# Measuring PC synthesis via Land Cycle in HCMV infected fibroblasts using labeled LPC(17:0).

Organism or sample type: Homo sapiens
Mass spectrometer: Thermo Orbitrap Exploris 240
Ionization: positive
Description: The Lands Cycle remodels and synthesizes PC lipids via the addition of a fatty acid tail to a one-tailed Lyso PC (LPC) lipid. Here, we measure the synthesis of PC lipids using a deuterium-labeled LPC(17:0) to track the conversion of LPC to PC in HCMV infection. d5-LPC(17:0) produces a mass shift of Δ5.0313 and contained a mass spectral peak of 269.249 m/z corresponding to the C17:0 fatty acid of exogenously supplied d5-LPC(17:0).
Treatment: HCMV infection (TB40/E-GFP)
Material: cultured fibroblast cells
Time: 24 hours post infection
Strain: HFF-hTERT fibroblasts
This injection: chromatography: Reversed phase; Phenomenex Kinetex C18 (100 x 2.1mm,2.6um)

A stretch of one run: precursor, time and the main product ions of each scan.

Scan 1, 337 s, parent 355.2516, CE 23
313.2050 | 1.00 / 295.1952 | 0.49 / 286.9500 | 0.10 / 286.0109 | 0.12 / 285.0102 | 0.69 / 202.0783 | 0.59 / 178.1510 | 0.10 / 175.0603 | 0.10 / 134.0052 | 0.10 / 91.0575 | 0.15 /
73.0466 | 0.24

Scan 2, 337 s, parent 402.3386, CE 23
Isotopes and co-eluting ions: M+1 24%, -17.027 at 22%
402.3426 | 0.39 / 373.1400 | 0.17 / 359.8289 | 0.17 / 276.8694 | 0.20 / 267.2683 | 0.29 / 202.0778 | 1.00 / 101.9685 | 0.17 / 66.0637 | 0.16 / 66.0263 | 0.16

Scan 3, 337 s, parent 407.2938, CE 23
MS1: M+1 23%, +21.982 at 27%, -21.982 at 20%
407.2942 | 1.00 / 202.0779 | 0.02

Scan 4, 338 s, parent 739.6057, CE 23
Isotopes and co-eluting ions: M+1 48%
713.9062 | 0.21 / 560.3529 | 0.19 / 451.2160 | 0.19 / 205.9095 | 0.17 / 203.0829 | 0.20 / 202.0782 | 1.00 / 184.0741 | 0.53

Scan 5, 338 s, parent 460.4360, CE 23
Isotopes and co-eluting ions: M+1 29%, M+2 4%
434.4590 | 0.19 / 314.8748 | 0.21 / 283.1414 | 0.21 / 202.0779 | 1.00 / 129.8995 | 0.19 / 129.8362 | 0.19 / 89.0553 | 0.21 / 78.9343 | 0.20

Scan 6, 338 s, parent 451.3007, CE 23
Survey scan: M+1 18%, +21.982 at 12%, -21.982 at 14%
451.3014 | 1.00 / 448.0565 | 0.01 / 436.5370 | 0.01 / 248.0889 | 0.01 / 202.0778 | 0.05 / 188.9448 | 0.01

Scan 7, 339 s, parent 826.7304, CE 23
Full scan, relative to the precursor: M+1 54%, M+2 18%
102.1277 | 1.00

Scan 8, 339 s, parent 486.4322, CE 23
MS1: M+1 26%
203.0807 | 0.18 / 202.0775 | 1.00 / 164.1572 | 0.19 / 88.9781 | 0.20

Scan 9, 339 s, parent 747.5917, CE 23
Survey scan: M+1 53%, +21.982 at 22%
747.5921 | 1.00 / 688.4209 | 0.01 / 407.2949 | 0.01 / 202.0778 | 0.01 / 184.0733 | 0.02

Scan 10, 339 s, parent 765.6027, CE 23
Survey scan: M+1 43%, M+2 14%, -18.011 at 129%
747.5940 | 0.82 / 407.2936 | 0.17 / 344.3877 | 0.18 / 264.7488 | 0.15 / 202.0777 | 1.00 / 184.0739 | 0.66

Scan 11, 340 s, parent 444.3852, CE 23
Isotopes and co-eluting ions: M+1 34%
423.3580 | 0.18 / 398.2679 | 1.00 / 395.3254 | 0.15 / 385.3149 | 0.21 / 359.0292 | 0.63 / 342.2405 | 0.85 / 324.2293 | 0.74 / 323.2256 | 0.24 / 320.3800 | 0.18 / 267.2682 | 0.53 /
217.1048 | 0.16 / 203.0832 | 0.15 / 202.0779 | 0.96 / 103.9541 | 0.18 / 80.8961 | 0.17

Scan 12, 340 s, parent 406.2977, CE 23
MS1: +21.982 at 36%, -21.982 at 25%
406.2977 | 1.00 / 316.1949 | 0.01 / 259.0705 | 0.01 / 203.0820 | 0.02 / 202.0782 | 0.07 / 153.0613 | 0.01 / 138.0948 | 0.01 / 135.9454 | 0.01 / 126.1219 | 0.01 / 125.1325 | 0.01 /
62.0346 | 0.01 / 61.9516 | 0.01

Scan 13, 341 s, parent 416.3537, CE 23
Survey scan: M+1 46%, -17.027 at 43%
370.0820 | 0.14 / 320.8368 | 0.15 / 254.7485 | 0.14 / 203.0833 | 0.16 / 202.0780 | 1.00 / 138.8500 | 0.14 / 136.8224 | 0.17 / 61.0016 | 0.14

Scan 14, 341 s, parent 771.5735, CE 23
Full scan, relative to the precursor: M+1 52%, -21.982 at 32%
771.5836 | 1.00 / 713.4368 | 0.07 / 589.4425 | 0.05 / 587.4423 | 0.03 / 329.7527 | 0.03 / 239.0951 | 0.04 / 184.0735 | 0.12 / 153.0503 | 0.03 / 102.1279 | 0.04

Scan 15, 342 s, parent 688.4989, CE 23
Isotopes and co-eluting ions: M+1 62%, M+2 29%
653.4631 | 0.46 / 483.3696 | 0.75 / 433.0864 | 0.49 / 432.0896 | 0.32 / 431.0866 | 0.46 / 415.2329 | 0.54 / 397.2226 | 0.48 / 357.0662 | 0.41 / 227.1280 | 0.73 / 190.9029 | 0.25 /
184.0735 | 1.00 / 154.8673 | 0.22 / 106.0646 | 0.24 / 94.1312 | 0.26

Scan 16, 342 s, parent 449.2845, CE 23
375.9725 | 0.93 / 315.0440 | 0.86 / 213.0059 | 0.94 / 172.1425 | 0.76 / 149.0262 | 0.95 / 115.9198 | 0.96 / 75.9554 | 0.90 / 73.0117 | 0.94 / 67.0297 | 0.95 / 53.9727 | 1.00

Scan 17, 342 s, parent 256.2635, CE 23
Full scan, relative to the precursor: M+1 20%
256.2630 | 1.00

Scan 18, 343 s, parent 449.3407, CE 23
449.3409 | 1.00 / 381.2140 | 0.02 / 140.9943 | 0.02 / 99.8503 | 0.02 / 74.9429 | 0.02 / 51.0566 | 0.02

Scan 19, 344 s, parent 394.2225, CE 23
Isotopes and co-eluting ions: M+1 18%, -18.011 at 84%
391.2326 | 0.85 / 304.6935 | 0.80 / 103.8830 | 1.00 / 92.8851 | 0.87

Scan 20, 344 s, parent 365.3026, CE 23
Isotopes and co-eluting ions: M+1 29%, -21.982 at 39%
335.2208 | 0.94 / 255.0356 | 0.76 / 159.1170 | 1.00 / 145.1010 | 0.84 / 130.8948 | 0.78 / 51.0135 | 0.83

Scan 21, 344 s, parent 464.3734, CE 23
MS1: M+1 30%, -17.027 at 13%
182.4680 | 0.89 / 166.4454 | 0.99 / 163.5529 | 0.90 / 157.9175 | 1.00 / 94.0038 | 0.97 / 50.9015 | 0.89

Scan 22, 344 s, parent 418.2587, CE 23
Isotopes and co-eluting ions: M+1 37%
408.2761 | 0.82 / 332.3680 | 0.78 / 239.0186 | 1.00 / 180.7823 | 0.77 / 126.9695 | 0.75 / 53.9769 | 0.75

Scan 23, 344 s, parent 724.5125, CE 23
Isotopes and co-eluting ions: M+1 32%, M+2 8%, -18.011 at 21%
721.4310 | 0.05 / 692.4843 | 0.52 / 555.7556 | 0.04 / 346.3440 | 0.05 / 300.8386 | 0.05 / 237.2177 | 0.05 / 218.8867 | 0.04 / 184.0733 | 1.00 / 141.9036 | 0.06

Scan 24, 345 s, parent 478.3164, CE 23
310.2483 | 1.00 / 300.7322 | 0.81 / 259.1817 | 0.82 / 151.8859 | 0.90 / 119.9396 | 0.84 / 56.9541 | 0.79

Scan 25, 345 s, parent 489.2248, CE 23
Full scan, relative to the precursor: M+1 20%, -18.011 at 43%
489.2251 | 1.00 / 433.2492 | 0.04 / 400.9832 | 0.03 / 377.1873 | 0.05 / 260.1431 | 0.03 / 247.1408 | 0.02

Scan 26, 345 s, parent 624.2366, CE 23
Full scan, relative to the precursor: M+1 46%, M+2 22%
509.0246 | 0.28 / 295.1028 | 0.44 / 283.0473 | 0.29 / 223.8047 | 0.29 / 207.8816 | 0.27 / 184.0736 | 1.00 / 108.8522 | 0.30

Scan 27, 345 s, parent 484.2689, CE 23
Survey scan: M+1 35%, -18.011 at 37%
484.2756 | 0.92 / 203.0812 | 0.21 / 202.0776 | 1.00 / 83.9645 | 0.13 / 65.9668 | 0.14

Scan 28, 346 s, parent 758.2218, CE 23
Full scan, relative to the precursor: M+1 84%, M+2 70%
758.2219 | 0.07 / 563.0737 | 0.04 / 503.1063 | 0.47 / 429.0886 | 0.43 / 415.0363 | 0.35 / 369.1227 | 0.04 / 359.0280 | 0.41 / 355.0697 | 0.39 / 341.0176 | 0.13 / 299.0615 | 1.00 /
281.0511 | 0.28 / 239.0952 | 0.13 / 225.0433 | 0.09 / 221.0846 | 0.14 / 185.0762 | 0.04 / 184.0731 | 0.64 / 167.0555 | 0.09 / 149.0451 | 0.07

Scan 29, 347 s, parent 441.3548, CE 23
441.3545 | 1.00 / 423.3225 | 0.02 / 364.4445 | 0.01 / 320.7259 | 0.01 / 301.3591 | 0.01 / 202.0776 | 0.04 / 140.1103 | 0.01

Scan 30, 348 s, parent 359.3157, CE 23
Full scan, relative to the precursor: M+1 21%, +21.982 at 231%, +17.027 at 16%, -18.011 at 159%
359.3115 | 0.61 / 265.8071 | 0.18 / 202.0775 | 1.00 / 180.9757 | 0.18 / 159.0822 | 0.17 / 66.0217 | 0.17

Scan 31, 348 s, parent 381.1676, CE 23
381.1674 | 1.00 / 351.2950 | 0.02 / 202.0778 | 0.12 / 152.9947 | 0.02

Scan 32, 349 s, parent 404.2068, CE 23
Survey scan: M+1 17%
380.3205 | 0.24 / 325.8164 | 0.23 / 294.8517 | 0.24 / 202.0778 | 1.00 / 133.8624 | 0.25 / 127.1512 | 0.23 / 53.9066 | 0.22 / 51.0436 | 0.24

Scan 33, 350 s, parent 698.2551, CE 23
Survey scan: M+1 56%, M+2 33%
546.8290 | 0.29 / 502.9293 | 0.31 / 369.1214 | 0.54 / 368.7343 | 0.25 / 361.2291 | 0.26 / 321.1086 | 0.27 / 295.1030 | 0.78 / 239.0948 | 0.73 / 221.0848 | 0.43 / 202.0779 | 1.00 /
184.0735 | 0.33 / 87.1164 | 0.25

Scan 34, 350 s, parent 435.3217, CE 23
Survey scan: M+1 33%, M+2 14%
364.0499 | 0.26 / 227.1651 | 0.23 / 202.0779 | 1.00 / 75.0933 | 0.24

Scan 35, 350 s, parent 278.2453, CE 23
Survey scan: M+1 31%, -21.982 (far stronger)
278.2453 | 0.58 / 250.1706 | 0.09 / 235.9418 | 0.10 / 202.0777 | 0.43 / 167.0340 | 0.17 / 149.0231 | 1.00 / 94.1044 | 0.10 / 90.0494 | 0.10 / 57.0700 | 0.12

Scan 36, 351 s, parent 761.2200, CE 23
761.2186 | 0.20 / 743.5388 | 0.08 / 742.5369 | 0.20 / 506.1070 | 0.13 / 505.1071 | 0.09 / 504.1093 | 0.05 / 433.8841 | 0.04 / 431.0853 | 0.04 / 430.0883 | 0.03 / 301.0622 | 0.06 /
300.0624 | 0.10 / 299.0617 | 0.08 / 281.0484 | 0.05 / 264.8135 | 0.03 / 202.0777 | 0.15 / 184.0733 | 1.00 / 163.8283 | 0.04

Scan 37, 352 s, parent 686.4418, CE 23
432.0872 | 0.17 / 431.0865 | 1.00 / 430.0894 | 0.34 / 429.0886 | 0.44 / 411.2890 | 0.52 / 361.0252 | 0.21 / 360.0302 | 0.16 / 359.0291 | 0.20 / 357.0674 | 0.25 / 356.0713 | 0.18 /
355.0696 | 0.19 / 241.0914 | 0.08 / 239.0947 | 0.14 / 225.0432 | 0.09 / 221.0843 | 0.08 / 209.1174 | 0.48 / 202.0770 | 0.23 / 184.0735 | 0.12

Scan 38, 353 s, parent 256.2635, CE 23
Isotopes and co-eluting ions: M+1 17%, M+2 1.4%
256.2633 | 1.00

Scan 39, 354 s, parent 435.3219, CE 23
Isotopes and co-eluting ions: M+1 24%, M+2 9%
418.3648 | 0.20 / 221.1579 | 0.23 / 202.0777 | 1.00 / 172.1357 | 0.20 / 150.0150 | 0.24

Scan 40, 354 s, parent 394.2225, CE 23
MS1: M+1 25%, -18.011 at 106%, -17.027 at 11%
378.8421 | 0.23 / 305.9698 | 0.23 / 202.0776 | 1.00

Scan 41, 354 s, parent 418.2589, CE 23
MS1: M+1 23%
400.7682 | 0.23 / 314.3802 | 0.23 / 311.7833 | 0.27 / 310.3072 | 0.23 / 309.9965 | 0.26 / 265.0880 | 0.23 / 204.9971 | 0.23 / 202.0779 | 1.00 / 115.8488 | 0.26 / 100.0445 | 0.23

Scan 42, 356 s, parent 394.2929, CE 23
354.2398 | 0.23 / 254.0244 | 0.20 / 220.0100 | 0.20 / 215.9630 | 0.20 / 202.0774 | 1.00 / 82.0494 | 0.20 / 53.9516 | 0.20 / 52.9839 | 0.21

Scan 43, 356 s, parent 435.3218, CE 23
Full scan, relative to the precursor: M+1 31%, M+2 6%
281.2610 | 0.19 / 202.0777 | 1.00 / 196.9996 | 0.19 / 105.1350 | 0.17 / 84.9250 | 0.18

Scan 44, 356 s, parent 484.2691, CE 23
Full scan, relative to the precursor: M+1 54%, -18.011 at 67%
484.2761 | 1.00 / 476.7272 | 0.12 / 467.3582 | 0.21 / 202.0778 | 0.63 / 179.9712 | 0.12 / 135.0991 | 0.14 / 87.9459 | 0.16 / 84.9474 | 0.12 / 65.9047 | 0.13

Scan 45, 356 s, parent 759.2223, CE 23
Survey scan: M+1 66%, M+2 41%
504.1082 | 0.20 / 503.1075 | 0.09 / 430.0895 | 0.17 / 429.0896 | 0.16 / 416.0378 | 0.09 / 415.0384 | 0.11 / 360.0297 | 0.08 / 359.0285 | 0.15 / 356.0719 | 0.09 / 355.0699 | 0.10 /
300.0633 | 0.12 / 299.0618 | 0.34 / 282.0521 | 0.05 / 281.0517 | 0.09 / 239.0957 | 0.09 / 221.0848 | 0.07 / 202.0777 | 0.14 / 184.0733 | 1.00

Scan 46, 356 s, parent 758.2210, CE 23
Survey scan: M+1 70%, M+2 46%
758.2225 | 0.04 / 503.1068 | 0.36 / 429.0888 | 0.40 / 415.0368 | 0.28 / 359.0288 | 0.20 / 355.0705 | 0.26 / 341.0190 | 0.10 / 299.0619 | 0.71 / 295.1043 | 0.05 / 281.0509 | 0.24 /
239.0949 | 0.13 / 225.0434 | 0.06 / 221.0847 | 0.10 / 202.0778 | 0.15 / 184.0733 | 1.00 / 167.0560 | 0.07 / 149.0451 | 0.08

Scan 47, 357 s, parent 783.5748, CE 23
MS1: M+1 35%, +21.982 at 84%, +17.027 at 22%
528.2663 | 0.10 / 499.1272 | 0.09 / 413.2672 | 0.22 / 393.2991 | 0.45 / 312.8574 | 0.11 / 279.7829 | 0.09 / 202.0781 | 0.49 / 184.0733 | 1.00 / 179.1315 | 0.10

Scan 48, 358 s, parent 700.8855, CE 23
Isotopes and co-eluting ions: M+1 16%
700.8858 | 0.23 / 691.8803 | 0.03 / 315.0882 | 0.06 / 314.0849 | 1.00 / 202.0781 | 0.09

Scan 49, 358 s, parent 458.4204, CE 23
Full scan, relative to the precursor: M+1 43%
359.6835 | 0.12 / 355.0685 | 0.11 / 344.7255 | 0.12 / 257.9333 | 0.11 / 237.0796 | 1.00 / 202.0777 | 0.58 / 186.1329 | 0.11 / 163.0609 | 0.14 / 94.9643 | 0.10 / 90.9768 | 0.17

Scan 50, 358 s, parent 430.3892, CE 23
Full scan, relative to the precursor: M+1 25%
430.3922 | 0.29 / 408.2326 | 0.21 / 361.0264 | 0.36 / 360.0279 | 1.00 / 359.0286 | 0.32 / 342.0181 | 0.31 / 334.4112 | 0.22 / 221.0292 | 0.19 / 75.9303 | 0.20 / 66.0426 | 0.22 /
63.9439 | 0.19

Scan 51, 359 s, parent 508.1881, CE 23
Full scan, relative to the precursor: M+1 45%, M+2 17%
481.4308 | 0.33 / 462.6903 | 0.31 / 318.1804 | 0.35 / 237.0795 | 1.00 / 218.2071 | 0.31 / 200.1220 | 0.33 / 146.8355 | 0.30 / 72.0697 | 0.31

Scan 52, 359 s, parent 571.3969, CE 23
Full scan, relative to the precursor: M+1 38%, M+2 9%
571.3965 | 1.00 / 202.0777 | 0.03

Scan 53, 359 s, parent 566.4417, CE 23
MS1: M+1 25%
551.7309 | 0.14 / 526.5643 | 0.13 / 432.0542 | 0.13 / 403.8692 | 0.12 / 203.0809 | 0.13 / 202.0778 | 1.00 / 157.1629 | 0.13 / 131.1030 | 0.11

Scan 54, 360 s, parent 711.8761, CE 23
711.8769 | 1.00 / 702.8699 | 0.06 / 644.3246 | 0.04 / 563.0425 | 0.03 / 336.0670 | 0.23 / 287.1214 | 0.04 / 275.7469 | 0.03 / 202.0777 | 0.25 / 184.0733 | 0.04 / 148.9117 | 0.04

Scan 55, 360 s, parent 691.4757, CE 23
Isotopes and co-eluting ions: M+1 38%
691.4724 | 0.24 / 615.2779 | 0.08 / 571.3957 | 0.09 / 539.2445 | 0.08 / 501.9224 | 0.09 / 214.0811 | 0.22 / 206.0386 | 0.08 / 184.0731 | 0.31 / 183.0624 | 1.00 / 120.9687 | 0.07

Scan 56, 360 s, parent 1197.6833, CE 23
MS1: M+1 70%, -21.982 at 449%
1197.6837 | 1.00 / 1192.6746 | 0.01 / 1180.6713 | 0.02 / 1179.6731 | 0.20 / 1175.6987 | 0.01 / 885.6119 | 0.02 / 884.6067 | 0.14 / 336.0667 | 0.17 / 264.2684 | 0.01 / 202.0777 | 0.02

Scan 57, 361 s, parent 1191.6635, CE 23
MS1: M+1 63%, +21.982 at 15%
1191.6687 | 1.00 / 1185.6833 | 0.01 / 1184.6895 | 0.02 / 1183.6865 | 0.01 / 1175.7024 | 0.02 / 1173.6648 | 0.05 / 901.5801 | 0.01 / 900.5772 | 0.28 / 892.5922 | 0.02 / 886.6129 | 0.01 /
885.6094 | 0.04 / 884.6047 | 0.22 / 882.5620 | 0.02 / 780.5271 | 0.03 / 542.2994 | 0.26 / 321.0491 | 0.04 / 314.0844 | 0.02 / 261.0281 | 0.03

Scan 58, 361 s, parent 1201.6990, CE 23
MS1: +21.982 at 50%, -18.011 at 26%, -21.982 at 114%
1201.6965 | 0.79 / 1199.6858 | 0.04 / 1197.6805 | 0.06 / 1183.6826 | 0.20 / 1175.6948 | 0.03 / 1157.7063 | 0.05 / 911.6067 | 0.06 / 910.6025 | 1.00 / 909.6073 | 0.04 / 892.5941 | 0.07 /
885.6070 | 0.16 / 884.6052 | 0.79 / 203.0802 | 0.03 / 202.0771 | 0.11

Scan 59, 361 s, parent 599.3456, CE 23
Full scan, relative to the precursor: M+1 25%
599.3458 | 1.00 / 590.8409 | 0.09 / 590.3408 | 0.22 / 531.1225 | 0.06 / 476.1275 | 0.05 / 466.6870 | 0.06 / 315.0893 | 0.09 / 314.0846 | 0.99 / 265.2728 | 0.06 / 264.2704 | 0.11 /
236.7450 | 0.05 / 215.0168 | 0.05 / 202.0783 | 0.22 / 194.9095 | 0.04

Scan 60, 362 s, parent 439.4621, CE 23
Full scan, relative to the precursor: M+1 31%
335.0830 | 0.29 / 279.8768 | 0.31 / 277.9409 | 0.28 / 202.0782 | 1.00 / 175.9806 | 0.31 / 127.8437 | 0.36

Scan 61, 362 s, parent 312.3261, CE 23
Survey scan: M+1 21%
312.3259 | 1.00 / 202.0780 | 0.01

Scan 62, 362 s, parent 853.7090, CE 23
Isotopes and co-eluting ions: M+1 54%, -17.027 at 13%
663.1765 | 0.21 / 593.9340 | 0.20 / 541.3936 | 0.33 / 436.0178 | 0.21 / 349.2583 | 0.25 / 291.2183 | 0.38 / 233.1749 | 0.60 / 202.0780 | 0.68 / 184.0736 | 0.52 / 175.8470 | 0.20 /
175.1329 | 0.98 / 136.8560 | 0.20 / 117.0910 | 1.00 / 106.9397 | 0.21 / 98.0091 | 0.22

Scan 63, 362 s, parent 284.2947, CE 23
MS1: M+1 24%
284.2945 | 1.00 / 202.0778 | 0.01

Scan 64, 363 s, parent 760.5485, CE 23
760.5552 | 0.56 / 506.1082 | 0.06 / 505.1063 | 0.24 / 504.1088 | 0.08 / 503.1083 | 0.08 / 431.0875 | 0.12 / 430.0900 | 0.09 / 429.0895 | 0.07 / 417.0352 | 0.05 / 357.0685 | 0.05 /
355.0695 | 0.05 / 301.0595 | 0.12 / 300.0628 | 0.08 / 299.0621 | 0.17 / 281.0523 | 0.07 / 239.0953 | 0.04 / 202.0782 | 0.07 / 184.0734 | 1.00

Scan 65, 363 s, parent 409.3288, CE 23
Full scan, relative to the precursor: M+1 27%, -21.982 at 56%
409.3292 | 1.00 / 313.7142 | 0.01 / 276.0778 | 0.01 / 202.0784 | 0.04 / 181.1211 | 0.01

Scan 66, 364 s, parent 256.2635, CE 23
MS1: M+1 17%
256.2632 | 1.00

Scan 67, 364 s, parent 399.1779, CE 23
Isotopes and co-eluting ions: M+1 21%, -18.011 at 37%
399.1779 | 1.00 / 381.3582 | 0.01 / 380.3526 | 0.02 / 373.0400 | 0.01 / 339.1988 | 0.01 / 202.0777 | 0.02 / 156.1464 | 0.01 / 155.1430 | 0.01 / 150.1052 | 0.01 / 138.8608 | 0.01 /
134.1176 | 0.02 / 127.1115 | 0.02 / 116.1070 | 0.02 / 99.0802 | 0.01 / 81.0700 | 0.02 / 58.0732 | 0.01 / 57.0699 | 0.02 / 50.9553 | 0.01

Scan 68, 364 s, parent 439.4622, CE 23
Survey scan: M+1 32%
320.8281 | 0.30 / 202.0780 | 1.00 / 136.1404 | 0.25 / 122.1323 | 0.22 / 111.0484 | 0.22 / 51.9385 | 0.21

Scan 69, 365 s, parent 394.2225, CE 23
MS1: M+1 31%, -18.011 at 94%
202.0777 | 1.00 / 117.0842 | 0.20 / 95.9999 | 0.21 / 71.9749 | 0.23 / 61.9314 | 0.18 / 54.0007 | 0.20

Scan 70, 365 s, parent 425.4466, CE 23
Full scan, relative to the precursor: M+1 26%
421.3228 | 0.30 / 407.1669 | 0.37 / 404.0352 | 0.30 / 202.0778 | 0.96 / 155.1430 | 1.00 / 95.0858 | 0.39 / 83.0856 | 0.35 / 81.0700 | 0.75 / 80.9236 | 0.34 / 73.0538 | 0.28 /
71.0856 | 0.33 / 57.0699 | 0.63

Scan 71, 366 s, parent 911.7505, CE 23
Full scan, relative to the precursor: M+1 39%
599.4393 | 0.33 / 509.2049 | 0.51 / 365.6507 | 0.13 / 306.2133 | 0.13 / 291.2175 | 0.25 / 233.1745 | 0.75 / 202.0779 | 0.74 / 183.2138 | 0.14 / 175.1331 | 1.00 / 172.9326 | 0.13 /
171.8186 | 0.13 / 117.0910 | 0.88

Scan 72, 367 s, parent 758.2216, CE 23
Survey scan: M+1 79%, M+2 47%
758.2220 | 0.06 / 617.5112 | 0.17 / 503.1079 | 0.54 / 429.0887 | 0.59 / 415.0370 | 0.42 / 359.0284 | 0.33 / 355.0697 | 0.41 / 341.0180 | 0.07 / 299.0619 | 1.00 / 295.1046 | 0.10 /
281.0509 | 0.28 / 239.0949 | 0.16 / 225.0435 | 0.10 / 221.0850 | 0.12 / 202.0778 | 0.17 / 184.0733 | 0.92 / 167.0558 | 0.08 / 149.0450 | 0.10

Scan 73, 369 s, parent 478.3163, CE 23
362.0602 | 0.33 / 331.8698 | 0.26 / 259.9749 | 0.27 / 202.0784 | 1.00 / 189.2170 | 0.24 / 181.9939 | 0.25 / 163.8788 | 0.23 / 158.1707 | 0.23 / 117.0710 | 0.24 / 89.9040 | 0.25

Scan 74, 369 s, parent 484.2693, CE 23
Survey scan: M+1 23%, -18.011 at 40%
484.2749 | 1.00 / 408.9796 | 0.12 / 404.4062 | 0.15 / 202.0776 | 0.66 / 123.0646 | 0.13 / 92.9029 | 0.14 / 90.9389 | 0.12
